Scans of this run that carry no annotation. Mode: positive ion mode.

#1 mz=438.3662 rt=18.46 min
428.905:15 421.107:14 406.312:14 386.256:15 381.937:19 356.213:13 342.874:15 339.893:14 324.835:41 315.134:13 305.136:24 302.150:16 300.895:100 271.906:13 251.864:12 239.197:14 239.149:63 238.942:16 232.911:80 226.954:34 210.199:16 206.989:13

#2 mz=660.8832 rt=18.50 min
483.891:20 465.899:18 459.279:21 411.847:22 401.973:14 388.914:13 386.861:13 385.180:14 375.003:13 374.206:14 330.107:13 307.979:14 299.994:13 288.688:14 268.920:15 267.928:47 252.972:22 242.972:13 242.926:20 232.906:20 226.951:100 218.914:13

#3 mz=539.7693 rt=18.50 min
512.921:32 486.816:26 482.887:19 482.815:23 467.792:26 421.868:23 404.915:24 400.918:31 378.870:19 362.867:20 336.930:81 327.211:63 316.870:47 296.979:19 287.794:22 284.960:20 268.968:19 253.167:20 226.957:37 226.945:78 216.956:21 200.948:100

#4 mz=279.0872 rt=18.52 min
261.135:7 259.160:8 253.004:6 250.180:8 247.866:9 242.071:7 238.048:18 235.885:6 231.139:9 227.022:9 220.935:17 220.055:8 219.055:40 218.844:9 216.984:9 205.079:11 205.019:26 203.071:18 203.030:9 203.001:40 202.050:15 201.046:100

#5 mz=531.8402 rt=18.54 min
490.779:26 489.816:65 489.803:69 485.842:26 472.828:24 471.798:53 431.792:20 396.846:28 381.788:20 368.918:22 354.823:30 354.803:24 352.812:20 331.918:22 326.821:19 318.793:76 314.817:20 308.804:21 300.897:30 272.904:22 226.952:100 208.882:30

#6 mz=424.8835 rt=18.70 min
411.857:12 385.165:11 368.863:11 368.807:12 355.913:11 329.922:18 319.963:15 318.922:14 304.946:14 291.802:12 289.974:14 288.964:18 288.938:16 278.891:15 240.151:22 239.149:100 226.956:16 226.925:12 226.891:36 220.932:44 218.921:14 195.128:14

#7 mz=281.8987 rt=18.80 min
280.114:37 280.096:100 279.132:16 279.095:50 266.184:14 263.081:18 250.190:16 250.175:56 249.193:26 245.033:16 241.949:14 239.152:14 238.894:14 237.201:19 223.024:14 220.065:24 219.059:14 210.084:14 206.093:16 203.081:17 201.042:25 195.124:14

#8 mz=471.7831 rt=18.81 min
438.209:12 394.863:14 336.801:22 332.925:21 314.938:13 308.904:15 295.925:26 294.951:14 294.919:100 292.975:12 288.919:22 275.909:15 268.927:16 267.957:13 262.921:13 238.921:19 226.955:41 226.911:13 218.957:12 218.868:36 208.882:24 200.952:64

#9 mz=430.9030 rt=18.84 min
415.247:12 413.376:12 405.865:11 375.955:8 354.903:9 333.878:7 332.319:8 315.794:7 311.952:8 295.038:8 294.876:21 293.936:10 270.877:8 227.957:11 226.972:25 226.952:100 225.872:7 225.047:11 223.033:9 217.005:7 216.935:7 195.057:8

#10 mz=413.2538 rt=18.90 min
390.912:64 387.985:100 384.165:57 372.869:52 365.861:76 355.197:50 354.920:57 343.132:55 342.971:67 337.904:55 318.914:52 312.893:52 310.849:53 309.943:78 288.230:55 285.144:50 278.899:52 275.965:50 271.939:52 269.855:50 208.960:55 198.096:52

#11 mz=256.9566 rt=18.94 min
255.073:85 245.050:56 239.785:24 234.964:44 229.056:71 225.072:80 223.170:56 223.063:68 218.991:61 218.946:29 217.018:80 216.948:51 212.909:66 211.911:83 211.223:34 210.161:63 209.139:100 209.113:61 201.083:59 200.086:51 196.881:29

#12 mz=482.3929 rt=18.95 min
445.866:12 420.850:10 415.862:12 391.012:13 382.876:10 364.907:10 356.910:10 353.848:11 322.838:10 306.828:11 300.896:11 284.183:22 283.203:18 283.173:100 256.876:11 245.172:11 232.932:10 226.950:38 208.885:13 206.866:10 199.017:11 195.085:10
